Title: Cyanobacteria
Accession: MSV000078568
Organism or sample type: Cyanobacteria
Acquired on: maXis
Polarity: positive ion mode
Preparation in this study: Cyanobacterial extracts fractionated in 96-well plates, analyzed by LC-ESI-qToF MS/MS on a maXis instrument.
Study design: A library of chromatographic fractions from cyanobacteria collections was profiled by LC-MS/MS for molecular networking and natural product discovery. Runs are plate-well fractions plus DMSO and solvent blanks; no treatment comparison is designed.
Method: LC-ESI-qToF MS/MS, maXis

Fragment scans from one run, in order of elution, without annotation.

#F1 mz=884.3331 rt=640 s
strong (>30%): 881.6163 226.9467 568.2626 273.2206 841.5199 836.5525 837.5434 441.2957 466.5330 457.2927

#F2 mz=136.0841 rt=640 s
strong (>30%): 121.0870 120.0806
medium (5-30%): 106.0686 118.0618 124.0756 134.0932 109.0788 122.0889 107.0692

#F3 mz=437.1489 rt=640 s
strong (>30%): 434.2836 435.2849 362.3387 184.8869 252.8802 434.1540 434.2224 406.2443 435.1434 435.2264

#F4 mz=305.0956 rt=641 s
strong (>30%): 303.1364 158.9592 303.0993 302.1280

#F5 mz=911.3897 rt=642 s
strong (>30%): 658.3468 657.3498 494.5624 523.6027 508.5760 362.9308 495.5597 226.9515 522.5894
medium (5-30%): 600.3156

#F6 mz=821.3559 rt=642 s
strong (>30%): 517.2772 545.3048 546.3073 819.5546 818.5486 159.1147
medium (5-30%): 819.4255 817.5331 226.9491 158.9717

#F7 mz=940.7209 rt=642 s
strong (>30%): 522.5965 523.5984
medium (5-30%): 897.4517 896.4500 898.4533 899.4586 524.6021 226.9483 900.4605 362.9192

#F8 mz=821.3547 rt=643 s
strong (>30%): 517.2801 545.3110 819.5383 226.9486 819.5769
medium (5-30%): 659.4969 817.5405 818.5352 334.2469 546.3172

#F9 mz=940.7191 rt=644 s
strong (>30%): 896.4522 898.4518 522.5978 897.4567 899.4555
medium (5-30%): 523.5998 900.4594 524.6022 901.4583
weak (<5%): 897.5836

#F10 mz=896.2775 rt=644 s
strong (>30%): 480.5479 481.5503
medium (5-30%): 894.5641 362.9248 692.8157 482.5485 893.6506 441.3015 483.5553 389.2602

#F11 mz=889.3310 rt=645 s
strong (>30%): 821.5143 822.5201
medium (5-30%): 520.2957 823.5170 887.7341 311.2560 887.6879 543.2963 887.5579 409.2615

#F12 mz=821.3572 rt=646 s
strong (>30%): 519.2901 543.2885 520.2933
medium (5-30%): 335.2552 336.2551 243.0798 818.5500 521.2968 544.2953 638.4658

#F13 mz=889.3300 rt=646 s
strong (>30%): 821.5147 822.5227
medium (5-30%): 519.2897 823.5223 520.2927 543.2907 885.5769 821.6558 523.6409 299.0709

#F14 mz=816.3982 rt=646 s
strong (>30%): 519.2921 335.2567 543.2924
medium (5-30%): 814.5389 637.4883 520.2897 173.1294 544.2953 261.2198 639.4877

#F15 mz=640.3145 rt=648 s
strong (>30%): 637.4803 637.9600 283.2566 638.4792 638.6512 335.2603 121.1014 638.5819 284.2660 372.9387

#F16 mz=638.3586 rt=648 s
strong (>30%): 226.9477 636.4479 362.9222 636.4850 283.2551 569.3203 158.9626 284.2593 335.2625 525.3457

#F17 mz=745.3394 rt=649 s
strong (>30%): 709.3783
medium (5-30%): 710.3771 469.2767 693.3528 474.9357 709.0050 150.1267 472.9214
weak (<5%): 689.5212 269.8537

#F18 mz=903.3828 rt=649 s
strong (>30%): 858.5269 859.5296 860.5342
medium (5-30%): 901.5471 861.5345 481.5462 480.5562 583.2799 301.0844 900.5437

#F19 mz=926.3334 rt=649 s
strong (>30%): 856.5085 858.5267 857.5103 508.5784 509.5852 859.5325
medium (5-30%): 860.5355 522.5941 924.5021 510.5929

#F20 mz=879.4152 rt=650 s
strong (>30%): 835.5328 834.5292 273.2193 836.5370
medium (5-30%): 560.2916 492.3073 745.4849 838.5423 274.2203 876.4691

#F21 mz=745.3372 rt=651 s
strong (>30%): 709.3755
medium (5-30%): 469.2759 693.3432 518.2738 710.3749 517.2723 743.4094 331.1642 446.2240
weak (<5%): 441.2111

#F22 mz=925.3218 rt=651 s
strong (>30%): 856.5120 857.5161 858.5222
medium (5-30%): 859.5319 522.5922 921.5455 858.6075 508.5760 506.5482 922.0108

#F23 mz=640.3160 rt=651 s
strong (>30%): 569.3195 283.2601 637.4780 638.4637 637.9722 293.2254 288.2921 553.3182 637.9074 638.3979

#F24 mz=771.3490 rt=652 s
strong (>30%): 495.2872 226.9487 493.2759 430.9097 634.8725
medium (5-30%): 517.2756 496.2914 519.2870 473.3108 185.0376

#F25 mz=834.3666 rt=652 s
strong (>30%): 771.4967 518.2859 273.2172 274.2201 257.2244
medium (5-30%): 226.9487 519.2872 816.5209 772.5024 544.2993

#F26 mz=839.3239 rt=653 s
strong (>30%): 771.5000 772.5056
medium (5-30%): 495.2942 773.5142 517.2733 226.9499 702.8631 837.5583 362.9215 794.4854

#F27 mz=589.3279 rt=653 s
strong (>30%): 587.4631 311.2553 333.2423 259.2044 173.0766
medium (5-30%): 161.1296 587.3824 127.0320 159.1162 105.0742

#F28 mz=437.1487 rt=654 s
strong (>30%): 434.2890 241.1412 181.1268 300.9736 272.0905 375.2057 435.3015 156.9733 185.8978 377.3363

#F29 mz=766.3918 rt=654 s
strong (>30%): 495.2914 517.2752 311.2569 587.4643 259.2027
medium (5-30%): 312.2581 333.2418 588.4760 243.0813 242.2001

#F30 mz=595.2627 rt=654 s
strong (>30%): 185.8896 469.2500 593.3564 524.8149 525.2939 289.1211 526.2839 532.5170 351.9434 447.2679
